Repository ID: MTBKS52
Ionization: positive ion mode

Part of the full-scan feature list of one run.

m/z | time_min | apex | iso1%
158.009 | 9.78 | 2.0e1 | -
113.020 | 9.79 | 1.0e1 | -
128.955 | 9.80 | 4.8e1 | -
110.018 | 9.80 | 3.3e1 | -
117.960 | 9.80 | 1.1e1 | -
102.130 | 9.80 | 6.1e0 | -
153.983 | 9.81 | 9.1e0 | -
102.096 | 9.82 | 1.5e1 | -
100.017 | 9.82 | 9.9e0 | -
130.969 | 9.83 | 4.0e1 | -
241.890 | 9.83 | 2.3e1 | -
140.961 | 9.83 | 1.0e1 | -
186.963 | 9.83 | 4.2e1 | -
201.012 | 9.83 | 3.2e1 | -
111.523 | 9.84 | 2.3e1 | -
184.993 | 9.84 | 1.9e1 | -
184.096 | 9.86 | 9.1e0 | -
101.074 | 9.87 | 8.1e0 | -
149.957 | 9.88 | 6.1e0 | -
139.989 | 9.89 | 2.4e1 | -
112.522 | 9.89 | 1.2e1 | -
100.014 | 9.89 | 1.1e1 | -
183.085 | 9.89 | 2.5e1 | -
115.970 | 9.89 | 2.1e1 | -
130.007 | 9.90 | 6.2e0 | -
165.989 | 9.92 | 6.3e0 | -
130.970 | 9.93 | 4.4e1 | -
113.018 | 9.94 | 9.8e0 | -
184.984 | 9.94 | 1.8e1 | -
110.522 | 9.94 | 9.1e0 | -
139.992 | 9.95 | 2.6e1 | -
112.518 | 9.95 | 1.2e1 | -
100.010 | 9.95 | 9.1e0 | -
126.962 | 9.95 | 8.1e0 | -
100.510 | 9.96 | 3.1e1 | -
112.961 | 9.97 | 1.5e1 | -
101.505 | 9.97 | 5.5e0 | -
186.967 | 9.99 | 4.3e1 | -
155.005 | 10.00 | 2.6e1 | -
139.993 | 10.03 | 2.5e1 | -
102.132 | 10.03 | 6.1e0 | -
140.998 | 10.04 | 1.5e1 | -
172.000 | 10.04 | 7.1e0 | -
100.513 | 10.05 | 2.2e1 | -
113.020 | 10.05 | 1.1e1 | -
114.970 | 10.05 | 9.7e0 | -
159.974 | 10.06 | 1.3e1 | -
145.970 | 10.06 | 6.8e0 | -
171.992 | 10.06 | 6.1e0 | -
139.990 | 10.07 | 2.5e1 | -
139.965 | 10.09 | 6.6e0 | -
186.962 | 10.10 | 4.2e1 | -
415.222 | 10.10 | 2.2e1 | -
144.986 | 10.10 | 7.1e0 | -
113.017 | 10.11 | 1.2e1 | -
140.959 | 10.11 | 9.6e0 | -
140.996 | 10.13 | 1.6e1 | -
155.002 | 10.15 | 2.7e1 | -
159.970 | 10.16 | 1.5e1 | -
169.986 | 10.16 | 1.1e1 | -
185.987 | 10.16 | 1.1e1 | -
171.988 | 10.17 | 1.1e1 | -
107.074 | 10.17 | 5.1e0 | -
158.014 | 10.18 | 8.1e0 | -
111.123 | 10.18 | 6.1e0 | -
114.978 | 10.19 | 6.1e0 | -
295.233 | 10.20 | 8.1e0 | -
143.963 | 10.21 | 2.1e1 | -
100.013 | 10.21 | 1.2e1 | -
111.521 | 10.22 | 2.3e1 | -
101.078 | 10.22 | 6.1e0 | -
659.367 | 10.23 | 3.6e1 | -
111.984 | 10.23 | 2.0e1 | -
117.957 | 10.23 | 1.2e1 | -
112.960 | 10.23 | 1.0e1 | -
112.521 | 10.24 | 1.2e1 | -
145.932 | 10.24 | 5.2e0 | -
110.526 | 10.24 | 5.1e0 | -
182.990 | 10.25 | 2.2e1 | -
368.649 | 10.25 | 1.1e1 | -
241.891 | 10.26 | 2.2e1 | -
114.967 | 10.26 | 9.1e0 | -
125.968 | 10.26 | 6.1e0 | -
139.988 | 10.27 | 2.6e1 | -
115.964 | 10.27 | 2.0e1 | -
354.273 | 10.27 | 3.4e1 | -
660.380 | 10.27 | 2.1e1 | -
184.990 | 10.27 | 1.7e1 | -
515.328 | 10.27 | 1.2e1 | -
185.979 | 10.27 | 9.3e0 | -
111.118 | 10.27 | 6.1e0 | -
171.996 | 10.28 | 8.8e0 | -
779.288 | 10.29 | 6.1e0 | -
101.511 | 10.29 | 6.1e0 | -
102.011 | 10.30 | 6.1e0 | -
113.017 | 10.31 | 1.3e1 | -
368.150 | 10.32 | 2.5e1 | -
700.376 | 10.32 | 2.2e1 | -
102.093 | 10.32 | 1.5e1 | -
366.658 | 10.32 | 1.1e1 | -
695.405 | 10.33 | 2.5e1 | -
367.156 | 10.33 | 5.0e1 | 51
498.327 | 10.33 | 2.1e1 | -
515.318 | 10.34 | 1.8e1 | -
241.883 | 10.34 | 1.8e1 | -
733.294 | 10.34 | 1.2e1 | -
100.012 | 10.34 | 1.1e1 | -
366.150 | 10.35 | 3.3e1 | -
365.649 | 10.35 | 7.1e0 | -
223.994 | 10.35 | 6.1e0 | -
112.961 | 10.36 | 1.5e1 | -
142.965 | 10.36 | 1.0e1 | -
111.984 | 10.37 | 1.7e1 | -
262.224 | 10.37 | 8.0e0 | -
700.370 | 10.38 | 1.7e1 | -
677.389 | 10.38 | 2.6e1 | -
732.289 | 10.38 | 9.1e0 | -
705.848 | 10.38 | 7.1e0 | -
101.510 | 10.38 | 6.8e0 | -
163.992 | 10.38 | 6.1e0 | -
258.897 | 10.39 | 1.2e1 | -
159.971 | 10.39 | 1.1e1 | -
368.144 | 10.40 | 2.9e1 | -
182.986 | 10.40 | 2.4e1 | -
201.010 | 10.40 | 2.1e1 | -
128.955 | 10.41 | 3.9e1 | -
154.999 | 10.41 | 2.9e1 | -
366.652 | 10.41 | 1.4e1 | -
185.989 | 10.41 | 1.3e1 | -
367.150 | 10.42 | 4.5e1 | -
354.276 | 10.42 | 3.1e1 | -
165.985 | 10.42 | 8.1e0 | -
100.014 | 10.43 | 1.2e1 | -
696.406 | 10.43 | 8.8e0 | -
204.973 | 10.43 | 7.1e0 | -
158.005 | 10.44 | 1.9e1 | -
111.986 | 10.44 | 1.2e1 | -
520.284 | 10.45 | 2.7e1 | -
246.873 | 10.46 | 7.1e0 | -
139.987 | 10.47 | 2.5e1 | -
184.985 | 10.47 | 1.8e1 | -
113.018 | 10.47 | 1.3e1 | -
101.072 | 10.47 | 9.5e0 | -
115.969 | 10.48 | 2.4e1 | -
112.517 | 10.48 | 1.4e1 | -
169.983 | 10.48 | 1.1e1 | -
101.508 | 10.48 | 5.8e0 | -
182.983 | 10.49 | 2.9e1 | 17
184.992 | 10.49 | 2.5e1 | -
111.521 | 10.49 | 2.4e1 | -
100.081 | 10.49 | 5.1e0 | -
695.411 | 10.50 | 2.9e1 | -
728.266 | 10.50 | 6.1e0 | -
520.277 | 10.51 | 4.3e1 | -
126.965 | 10.52 | 6.1e0 | -
286.626 | 10.54 | 6.1e0 | -
139.992 | 10.55 | 3.1e1 | -
101.510 | 10.55 | 8.1e0 | -
477.288 | 10.55 | 1.7e1 | -
731.292 | 10.56 | 3.0e1 | -
114.978 | 10.56 | 9.3e0 | -
100.010 | 10.57 | 9.1e0 | -
201.015 | 10.58 | 1.7e1 | -
492.270 | 10.58 | 1.3e1 | -
130.011 | 10.58 | 8.1e0 | -
140.962 | 10.59 | 8.6e0 | -
114.971 | 10.59 | 8.1e0 | -
155.001 | 10.60 | 2.6e1 | -
700.357 | 10.60 | 2.0e1 | -
169.990 | 10.60 | 9.1e0 | -
229.144 | 10.60 | 8.1e0 | -
367.153 | 10.61 | 3.6e1 | 31
732.303 | 10.61 | 2.1e1 | -
102.088 | 10.61 | 1.0e1 | -
159.965 | 10.62 | 9.5e0 | -
114.971 | 10.62 | 8.1e0 | -
110.523 | 10.62 | 6.4e0 | -
354.281 | 10.63 | 4.6e1 | -
700.369 | 10.63 | 2.0e1 | -
595.293 | 10.63 | 1.2e1 | -
335.263 | 10.64 | 4.2e1 | -
182.987 | 10.64 | 2.5e1 | -
102.094 | 10.65 | 1.0e1 | -
285.126 | 10.65 | 1.0e1 | -
100.011 | 10.67 | 1.0e1 | -
258.894 | 10.67 | 9.1e0 | -
660.365 | 10.67 | 7.1e0 | -
111.986 | 10.68 | 1.3e1 | -
101.507 | 10.68 | 6.1e0 | -
699.365 | 10.69 | 4.4e1 | -
186.965 | 10.69 | 3.7e1 | -
367.149 | 10.69 | 3.6e1 | -
154.997 | 10.69 | 2.3e1 | -
165.983 | 10.71 | 6.3e0 | -
140.964 | 10.71 | 8.1e0 | -
519.328 | 10.72 | 4.9e1 | -
595.284 | 10.73 | 1.1e1 | -
138.978 | 10.73 | 1.1e1 | -
171.993 | 10.73 | 6.9e0 | -
139.987 | 10.74 | 2.9e1 | -
143.962 | 10.74 | 2.5e1 | -
117.965 | 10.74 | 1.0e1 | -
102.034 | 10.74 | 7.4e0 | -
130.969 | 10.75 | 3.2e1 | -
115.968 | 10.75 | 2.5e1 | -
241.885 | 10.75 | 1.9e1 | -
144.992 | 10.75 | 6.1e0 | -
617.287 | 10.75 | 6.1e0 | -
112.520 | 10.76 | 2.2e1 | -
303.891 | 10.76 | 1.0e1 | -
243.892 | 10.78 | 1.1e1 | -
110.520 | 10.79 | 7.1e0 | -
155.001 | 10.80 | 3.2e1 | -
145.934 | 10.81 | 7.4e0 | -
185.988 | 10.82 | 1.1e1 | -
110.020 | 10.84 | 3.8e1 | -
145.959 | 10.84 | 1.1e1 | -
102.093 | 10.85 | 1.8e1 | -
141.001 | 10.85 | 1.4e1 | -
113.016 | 10.85 | 1.4e1 | -
101.075 | 10.86 | 9.0e0 | -
165.985 | 10.87 | 8.1e0 | -
140.996 | 10.88 | 1.4e1 | -
258.885 | 10.92 | 1.0e1 | -
186.966 | 10.93 | 3.2e1 | -
115.965 | 10.94 | 2.2e1 | -
113.019 | 10.94 | 1.4e1 | -
278.224 | 10.95 | 4.0e1 | -
184.989 | 10.97 | 2.3e1 | -
241.885 | 10.97 | 2.0e1 | -
111.984 | 10.98 | 1.5e1 | -
137.993 | 10.98 | 7.1e0 | -
111.522 | 10.99 | 3.4e1 | -
113.016 | 10.99 | 1.6e1 | -
201.006 | 10.99 | 1.5e1 | -
110.020 | 11.00 | 3.7e1 | -
112.964 | 11.00 | 1.6e1 | -
130.971 | 11.01 | 2.8e1 | -
100.014 | 11.01 | 1.3e1 | -
661.384 | 11.01 | 6.1e0 | -
111.983 | 11.06 | 1.4e1 | -
130.010 | 11.06 | 1.1e1 | -
182.985 | 11.07 | 3.2e1 | -
128.953 | 11.07 | 2.6e1 | -
102.094 | 11.07 | 1.5e1 | -
102.133 | 11.07 | 7.1e0 | -
155.000 | 11.08 | 2.4e1 | -
115.969 | 11.09 | 2.7e1 | -
561.183 | 11.09 | 1.2e1 | -
139.988 | 11.10 | 3.2e1 | -
139.991 | 11.11 | 3.6e1 | -
140.997 | 11.11 | 1.6e1 | -
102.091 | 11.11 | 1.4e1 | -
165.987 | 11.11 | 8.1e0 | -
560.180 | 11.11 | 8.1e0 | -
110.517 | 11.12 | 6.1e0 | -
100.012 | 11.13 | 1.2e1 | -
128.957 | 11.14 | 2.7e1 | -
102.128 | 11.15 | 1.2e1 | -
487.247 | 11.17 | 4.8e1 | -
157.000 | 11.17 | 8.1e0 | -
284.911 | 11.18 | 6.1e0 | -
101.506 | 11.19 | 5.8e0 | -
469.243 | 11.20 | 2.7e1 | -
102.033 | 11.20 | 7.8e0 | -
563.196 | 11.20 | 9.0e0 | -
159.969 | 11.21 | 1.1e1 | -
559.176 | 11.22 | 1.7e1 | 41
100.010 | 11.22 | 1.1e1 | -
452.249 | 11.24 | 2.5e1 | -
130.972 | 11.24 | 2.3e1 | -
158.003 | 11.25 | 1.4e1 | -
480.302 | 11.26 | 1.5e1 | -
143.962 | 11.26 | 3.0e1 | -
602.277 | 11.28 | 7.1e0 | -
114.014 | 11.29 | 7.1e0 | -
186.966 | 11.30 | 2.7e1 | -
112.516 | 11.30 | 1.7e1 | -
113.018 | 11.30 | 1.5e1 | -
337.283 | 11.31 | 2.2e1 | -
101.509 | 11.31 | 7.1e0 | -
535.221 | 11.31 | 6.1e0 | -
201.013 | 11.32 | 1.9e1 | -
497.314 | 11.32 | 1.7e1 | -
288.632 | 11.32 | 8.1e0 | -
185.984 | 11.32 | 7.1e0 | -
537.294 | 11.34 | 1.1e1 | -
498.324 | 11.34 | 8.1e0 | -
125.968 | 11.34 | 7.1e0 | -
186.960 | 11.35 | 2.7e1 | -
111.984 | 11.35 | 1.5e1 | -
101.071 | 11.35 | 9.1e0 | -
278.625 | 11.35 | 7.1e0 | -
497.305 | 11.36 | 2.4e1 | -
261.231 | 11.37 | 1.5e1 | -
184.991 | 11.38 | 3.1e1 | -
532.348 | 11.38 | 1.2e1 | -
126.967 | 11.38 | 1.2e1 | -
158.006 | 11.39 | 1.5e1 | -
145.939 | 11.39 | 8.7e0 | -
130.967 | 11.40 | 2.1e1 | -
102.094 | 11.40 | 1.2e1 | -
568.241 | 11.40 | 1.0e1 | -
601.256 | 11.40 | 9.7e0 | -
159.976 | 11.41 | 1.1e1 | -
115.968 | 11.42 | 1.9e1 | -
128.954 | 11.42 | 2.3e1 | -
537.306 | 11.42 | 1.3e1 | -
101.071 | 11.42 | 1.2e1 | -
333.245 | 11.44 | 3.2e1 | -
696.418 | 11.45 | 1.1e1 | -
101.510 | 11.45 | 7.1e0 | -
110.523 | 11.46 | 6.4e0 | -
158.962 | 11.48 | 4.9e1 | -
144.985 | 11.48 | 1.5e1 | -
130.968 | 11.48 | 2.3e1 | -
527.247 | 11.48 | 1.2e1 | -
112.965 | 11.48 | 1.0e1 | -
558.160 | 11.49 | 1.5e1 | -
145.930 | 11.49 | 7.1e0 | -
138.976 | 11.50 | 7.3e0 | -
532.342 | 11.52 | 1.3e1 | -
489.263 | 11.53 | 2.3e1 | -
185.999 | 11.53 | 7.1e0 | -
158.965 | 11.53 | 4.8e1 | -
507.277 | 11.53 | 4.1e1 | -
559.183 | 11.53 | 1.5e1 | -
452.251 | 11.54 | 3.0e1 | -
159.968 | 11.54 | 1.0e1 | -
165.990 | 11.54 | 9.3e0 | -
201.011 | 11.55 | 1.2e1 | -
469.244 | 11.56 | 4.9e1 | -
186.968 | 11.56 | 3.5e1 | -
527.239 | 11.56 | 1.4e1 | -
281.091 | 11.56 | 8.2e0 | -
569.223 | 11.56 | 7.1e0 | -
469.127 | 11.57 | 9.5e0 | -
505.263 | 11.58 | 2.3e1 | -
470.230 | 11.58 | 1.5e1 | -
336.266 | 11.59 | 3.1e1 | -
532.351 | 11.59 | 2.5e1 | -
113.016 | 11.59 | 1.6e1 | -
542.318 | 11.59 | 1.1e1 | -
412.206 | 11.59 | 1.0e1 | -
302.969 | 11.59 | 8.1e0 | -
560.381 | 11.59 | 8.1e0 | -
158.001 | 11.60 | 1.4e1 | -
537.306 | 11.61 | 3.6e1 | -
529.265 | 11.61 | 1.4e1 | -
101.505 | 11.61 | 7.1e0 | -
113.019 | 11.62 | 1.9e1 | -
538.300 | 11.62 | 1.5e1 | -
102.093 | 11.62 | 1.3e1 | -
243.226 | 11.62 | 7.8e0 | -
165.986 | 11.64 | 1.2e1 | -
114.975 | 11.64 | 1.1e1 | -
126.970 | 11.64 | 7.1e0 | -
125.966 | 11.64 | 6.6e0 | -
165.993 | 11.65 | 9.1e0 | -
112.519 | 11.66 | 1.7e1 | -
159.972 | 11.66 | 6.4e0 | -
128.953 | 11.67 | 2.5e1 | -
309.220 | 11.67 | 7.1e0 | -
533.360 | 11.67 | 5.8e0 | -
154.967 | 11.69 | 1.5e1 | -
280.238 | 11.69 | 1.1e1 | -
223.999 | 11.69 | 9.1e0 | -
636.180 | 11.69 | 6.1e0 | -
144.988 | 11.70 | 1.3e1 | -
101.505 | 11.70 | 1.0e1 | -
282.919 | 11.70 | 7.1e0 | -
597.312 | 11.70 | 3.6e1 | -
100.014 | 11.70 | 1.4e1 | -
117.960 | 11.70 | 8.1e0 | -
102.129 | 11.70 | 6.5e0 | -
335.161 | 11.70 | 6.1e0 | -
350.151 | 11.70 | 6.1e0 | -
143.960 | 11.71 | 3.1e1 | -
113.016 | 11.71 | 1.8e1 | -
366.367 | 11.72 | 1.4e1 | -
635.209 | 11.73 | 9.1e0 | -
101.010 | 11.73 | 7.9e0 | -
158.006 | 11.74 | 1.7e1 | -
353.264 | 11.74 | 8.1e0 | -
114.017 | 11.74 | 5.7e0 | -
115.969 | 11.75 | 2.5e1 | -
102.095 | 11.75 | 1.2e1 | -
153.989 | 11.75 | 7.1e0 | -
579.298 | 11.75 | 3.4e1 | -
522.284 | 11.76 | 2.7e1 | -
158.963 | 11.77 | 3.9e1 | -
597.297 | 11.78 | 3.6e1 | -
496.343 | 11.79 | 1.6e1 | -
619.265 | 11.79 | 7.1e0 | -
130.015 | 11.80 | 5.3e0 | -
171.148 | 11.80 | 8.1e0 | -
112.522 | 11.81 | 1.9e1 | -
243.892 | 11.81 | 1.6e1 | -
139.992 | 11.83 | 4.6e1 | -
130.969 | 11.84 | 2.2e1 | -
